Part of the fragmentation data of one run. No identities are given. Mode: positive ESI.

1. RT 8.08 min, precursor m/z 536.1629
* 72.9197:6
* 73.0472:15
* 76.0092:6
* 80.0704:6
* 113.9356:11
* 149.0450:46
* 151.9631:8
* 167.0555:11
* 239.0946:10
* 281.0513:45
* 299.0600:100
* 344.9762:28
* 383.2546:9
* 415.0387:11

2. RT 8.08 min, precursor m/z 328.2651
* 75.0267:31
* 93.0369:5
* 98.9843:100
* 113.9348:3
* 114.0914:3
* 162.7950:2
* 170.1483:2
* 193.0867:2
* 211.0755:15
* 304.2304:3

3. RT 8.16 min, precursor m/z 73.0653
* 50.7582:10
* 58.8152:10
* 73.0654:100

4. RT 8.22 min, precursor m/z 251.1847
* 59.0498:51
* 88.0762:2
* 95.0856:2
* 98.9846:11
* 101.0600:11
* 113.9333:2
* 120.0567:4
* 130.9659:2
* 137.0962:3
* 149.0229:100
* 150.0262:3
* 156.9958:3
* 162.0999:3
* 177.0548:3
* 194.9401:4
* 233.1894:3

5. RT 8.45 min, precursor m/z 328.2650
* 64.0640:2
* 66.9327:2
* 75.0266:100
* 79.9883:2
* 93.0369:40
* 98.9845:87
* 117.0732:21
* 258.1805:3
* 286.2203:10
* 304.2306:18

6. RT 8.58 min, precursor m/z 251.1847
* 59.0499:41
* 78.0588:2
* 88.0757:2
* 93.0704:2
* 95.0860:3
* 98.9843:11
* 100.1128:2
* 101.0600:12
* 120.0568:4
* 123.0797:3
* 149.0230:100
* 150.0270:4
* 162.1001:3
* 177.0541:4
* 181.2284:2
* 194.9403:4
* 209.8705:2
* 233.1902:4

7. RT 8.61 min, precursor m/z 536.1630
* 51.9320:4
* 60.8892:5
* 73.0473:10
* 91.0577:5
* 149.0445:39
* 167.0550:25
* 232.2144:6
* 249.9840:7
* 281.0504:43
* 299.0599:100
* 344.9754:8
* 395.1979:7

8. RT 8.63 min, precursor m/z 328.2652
* 75.0265:100
* 93.0369:37
* 98.9844:54
* 117.0730:20
* 286.2185:9
* 304.2289:17

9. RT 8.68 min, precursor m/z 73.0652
* 52.8000:11
* 59.5709:12
* 60.2629:11
* 60.2659:11
* 67.6256:12
* 73.0653:100

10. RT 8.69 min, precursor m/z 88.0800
* 55.0386:36
* 70.0656:79
* 72.0449:100

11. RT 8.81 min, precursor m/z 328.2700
* 75.0266:100
* 93.0369:31
* 98.9844:37
* 117.0730:29
* 286.2191:16
* 304.2293:23
* 305.2321:3

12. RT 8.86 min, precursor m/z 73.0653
* 54.9107:9
* 59.8686:11
* 68.6089:9
* 73.0653:100

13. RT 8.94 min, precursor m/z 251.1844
* 59.0499:48
* 85.1020:3
* 88.0763:3
* 90.0246:3
* 98.9844:23
* 101.0600:20
* 109.9153:3
* 120.0570:5
* 127.9259:3
* 149.0230:100
* 150.0266:5
* 168.9568:3
* 172.9443:3
* 177.0555:6
* 186.0789:3
* 191.1795:4
* 224.0922:4
* 239.9669:3

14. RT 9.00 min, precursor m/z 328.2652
* 75.0266:100
* 76.0261:3
* 93.0369:32
* 98.9844:38
* 117.0730:20
* 242.2300:2
* 286.2192:11
* 304.2290:17
* 305.2327:2

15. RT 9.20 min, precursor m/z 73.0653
* 50.6388:16
* 53.9245:14
* 56.0501:15
* 60.2644:15
* 62.5465:15
* 73.0652:100

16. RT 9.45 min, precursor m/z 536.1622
* 72.9168:6
* 73.0475:8
* 120.8874:7
* 148.8185:7
* 149.0448:37
* 167.0555:11
* 172.1809:7
* 250.7559:7
* 281.0517:29
* 299.0616:100
* 300.0613:13
* 344.9751:15
* 359.0301:13
* 455.7474:9
* 463.5109:10
* 524.0957:9

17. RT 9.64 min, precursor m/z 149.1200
* 59.0497:38
* 73.0652:84
* 118.9261:19
* 121.0287:100

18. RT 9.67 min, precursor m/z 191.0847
* 57.0703:1
* 59.0498:18
* 67.0870:1
* 72.9179:1
* 73.0654:1
* 81.0676:1
* 90.0216:1
* 101.0596:2
* 119.0489:7
* 145.1007:1
* 145.8904:1
* 148.8122:1
* 149.0229:26
* 150.0264:29
* 151.0286:1
* 157.1838:1
* 162.2069:1
* 171.9692:1
* 191.0850:100

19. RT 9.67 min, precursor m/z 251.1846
* 59.0498:48
* 61.9717:2
* 67.0627:2
* 81.0701:4
* 98.9842:11
* 99.0807:3
* 101.0600:18
* 120.0569:4
* 149.0228:100
* 177.0535:4
* 189.1413:3
* 191.1796:4
* 193.1594:3
* 233.1899:5

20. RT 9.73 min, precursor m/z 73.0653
* 55.3276:11
* 55.7405:10
* 56.9737:14
* 60.4845:10
* 62.4214:11
* 73.0654:100

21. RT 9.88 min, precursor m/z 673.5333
* 75.0265:100
* 79.9400:2
* 93.0368:28
* 117.0729:38
* 252.0150:2
* 286.2190:13
* 304.2292:24
* 309.7792:2
* 328.2650:8
* 387.9437:2
* 549.0201:2

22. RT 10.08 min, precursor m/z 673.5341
* 75.0265:100
* 76.1104:2
* 80.0331:2
* 93.0368:28
* 117.0730:41
* 141.0140:2
* 238.2441:3
* 286.2197:14
* 304.2291:22
* 328.2653:5
* 531.2400:3
* 548.7247:3

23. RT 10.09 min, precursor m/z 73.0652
* 51.4911:45
* 52.5395:49
* 60.2619:52
* 73.0652:100

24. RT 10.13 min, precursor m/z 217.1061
* 60.0558:4
* 69.0704:46
* 83.0494:9
* 89.0601:6
* 101.0601:9
* 111.0442:49
* 111.1170:21
* 112.0471:5
* 121.0995:4
* 121.1087:5
* 126.1685:5
* 126.9624:4
* 148.8121:6
* 155.0697:83
* 173.0804:93
* 199.0953:8
* 217.1048:100

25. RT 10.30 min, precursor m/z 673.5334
* 75.0265:100
* 93.0369:32
* 117.0729:38
* 286.2181:13
* 304.2289:24
* 305.2296:2
* 328.2665:11

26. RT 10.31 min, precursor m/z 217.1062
* 55.0548:4
* 69.0705:48
* 80.0302:4
* 83.0497:17
* 89.0599:10
* 101.0598:6
* 111.0440:39
* 111.1171:24
* 115.0661:5
* 128.9511:4
* 155.0700:87
* 173.0805:89
* 217.1048:100

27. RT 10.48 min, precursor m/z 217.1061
* 57.0703:4
* 69.0705:45
* 83.0496:6
* 89.0601:5
* 90.0209:6
* 96.1277:5
* 101.0602:6
* 111.0440:35
* 111.1166:36
* 127.9574:5
* 129.1274:5
* 155.0698:99
* 157.0845:5
* 173.0804:80
* 217.1046:100

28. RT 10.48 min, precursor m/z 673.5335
* 75.0265:100
* 93.0369:31
* 117.0729:42
* 286.2187:11
* 304.2289:21
* 328.2653:12

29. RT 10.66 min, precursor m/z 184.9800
* 69.0453:36
* 75.0265:39
* 93.0368:21
* 98.9614:2
* 99.9693:16
* 107.0859:2
* 114.9563:5
* 115.9638:3
* 117.9797:19
* 121.1012:3
* 139.1113:2
* 143.0631:100
* 143.9585:4
* 144.0650:2
* 149.1323:2
* 167.0993:81
* 168.1014:2
* 169.0784:8

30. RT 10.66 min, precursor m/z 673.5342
* 75.0266:100
* 93.0369:32
* 117.0730:40
* 286.2185:15
* 304.2287:22
* 328.2648:9
* 360.2374:2

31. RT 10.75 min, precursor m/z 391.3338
* 57.0705:4
* 57.9267:2
* 71.0860:9
* 75.0266:57
* 93.0370:19
* 93.0422:3
* 114.0917:6
* 117.0731:23
* 129.9319:2
* 148.8148:4
* 148.9902:11
* 149.0229:100
* 167.0330:3
* 186.2214:3
* 286.2186:13
* 304.2302:27
* 323.3322:3

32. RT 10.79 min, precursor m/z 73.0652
* 51.5859:16
* 60.2634:21
* 64.3567:19
* 66.5692:21
* 73.0653:100

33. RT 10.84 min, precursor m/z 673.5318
* 75.0265:100
* 93.0368:27
* 117.0729:41
* 286.2185:11
* 304.2294:21
* 305.2321:3
* 328.2647:9
* 360.2372:3

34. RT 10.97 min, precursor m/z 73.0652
* 55.0549:16
* 61.4369:15
* 68.4249:16
* 68.8275:14
* 73.0653:100

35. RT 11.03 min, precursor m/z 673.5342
* 75.0265:100
* 93.0368:24
* 117.0729:42
* 286.2188:15
* 304.2294:23
* 328.2652:11

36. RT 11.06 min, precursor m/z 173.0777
* 57.0707:5
* 67.0547:12
* 100.1122:9
* 109.1014:14
* 173.0780:100

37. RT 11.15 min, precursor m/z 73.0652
* 50.6146:33
* 51.6281:28
* 53.4139:34
* 54.8704:30
* 56.1542:31
* 65.9703:32
* 67.1800:32
* 69.5019:30
* 73.0653:100

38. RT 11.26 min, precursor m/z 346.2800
* 75.0266:100
* 76.0261:3
* 93.0369:33
* 117.0730:32
* 230.2111:6
* 242.2290:3
* 286.2189:46
* 287.2215:7
* 304.2294:82
* 305.2321:12

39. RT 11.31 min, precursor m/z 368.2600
* 72.9184:7
* 81.0558:6
* 92.0036:6
* 98.9546:6
* 113.9355:9
* 368.2585:100

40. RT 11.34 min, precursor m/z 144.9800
* 62.9297:20
* 100.1123:28
* 103.9557:100
* 121.9661:82
* 131.9620:8
* 144.9815:4

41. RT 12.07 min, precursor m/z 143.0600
* 69.0452:53
* 72.9181:5
* 75.0266:18
* 93.0370:7
* 102.8574:3
* 134.0008:3
* 143.0632:100

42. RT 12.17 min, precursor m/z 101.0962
* 58.0661:38
* 59.0609:100
* 63.9115:35
* 74.0969:59
* 90.0225:43

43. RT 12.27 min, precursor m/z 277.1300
* 72.9189:3
* 115.0391:16
* 120.0575:3
* 129.0181:18
* 133.0499:5
* 148.8151:3
* 157.0492:100
* 198.1226:4
* 234.0473:3

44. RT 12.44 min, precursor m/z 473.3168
* 91.0570:4
* 113.9346:6
* 114.0915:18
* 123.0299:4
* 148.8138:5
* 154.8201:5
* 305.1292:35
* 361.1900:100
* 362.1958:8
* 455.7431:6

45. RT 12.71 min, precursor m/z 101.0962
* 58.0658:43
* 59.0607:86
* 74.0969:100
* 90.0210:32

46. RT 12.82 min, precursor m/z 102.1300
* 58.0656:8
* 74.0968:12
* 87.0122:2
* 88.9616:2
* 102.1279:100

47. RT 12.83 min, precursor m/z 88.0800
* 50.6383:6
* 62.2379:5
* 65.8720:6
* 69.4798:7
* 70.0657:30
* 74.5707:6
* 88.0761:100

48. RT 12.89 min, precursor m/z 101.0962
* 58.0657:32
* 58.9507:16
* 59.0610:100
* 74.0969:85

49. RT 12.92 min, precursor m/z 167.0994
* 54.9479:5
* 73.0651:9
* 89.0600:15
* 111.0208:26
* 149.0225:53
* 151.0966:8
* 167.0989:100

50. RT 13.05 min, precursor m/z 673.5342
* 57.9061:3
* 75.0266:100
* 93.0370:25
* 113.9340:5
* 117.0729:45
* 286.2199:24
* 304.2309:9
* 328.2661:8
* 365.8605:5
* 455.7383:5

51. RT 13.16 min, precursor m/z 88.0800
* 56.0370:5
* 68.0498:7
* 70.0655:12
* 88.0761:100

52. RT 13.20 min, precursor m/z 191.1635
* 61.8888:4
* 62.9064:4
* 119.0496:9
* 148.8713:6
* 149.0233:24
* 150.0263:100
* 151.0265:9
* 179.0092:6

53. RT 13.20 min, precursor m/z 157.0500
* 62.8336:79
* 65.8036:74
* 83.4868:99
* 85.8454:91
* 90.0234:98
* 111.4409:94
* 129.7384:100

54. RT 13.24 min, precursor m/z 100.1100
* 61.8930:48
* 67.9285:51
* 72.9206:49
* 76.9537:50
* 83.0857:100
* 100.1122:87

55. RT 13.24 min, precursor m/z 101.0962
* 53.1098:46
* 54.8328:49
* 59.0610:100
* 72.9186:78
* 74.0965:54

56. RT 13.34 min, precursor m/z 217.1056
* 83.0498:5
* 111.0443:11
* 155.0702:28
* 173.0807:22
* 217.1045:100

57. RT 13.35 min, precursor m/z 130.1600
* 65.0866:5
* 73.0653:12
* 88.1126:11
* 89.0601:8
* 130.1589:100

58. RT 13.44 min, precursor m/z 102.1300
* 58.0658:5
* 74.0969:19
* 82.9650:2
* 102.1278:100

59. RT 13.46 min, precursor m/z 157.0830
* 51.4953:4
* 127.1735:3
* 157.0831:100

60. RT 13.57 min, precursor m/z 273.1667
* 51.9868:5
* 54.9931:7
* 63.9207:6
* 121.0604:7
* 230.8802:7
* 234.9154:8
* 273.1665:100

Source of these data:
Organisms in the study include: Bacteria, Fungi
MS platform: Q Exactive Plus
Preparation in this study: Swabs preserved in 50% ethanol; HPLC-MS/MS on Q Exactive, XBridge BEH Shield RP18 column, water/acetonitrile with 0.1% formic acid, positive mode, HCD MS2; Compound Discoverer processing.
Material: building material coupon swab
Setting: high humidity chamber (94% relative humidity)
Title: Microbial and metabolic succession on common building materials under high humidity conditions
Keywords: metabolomics, built environment
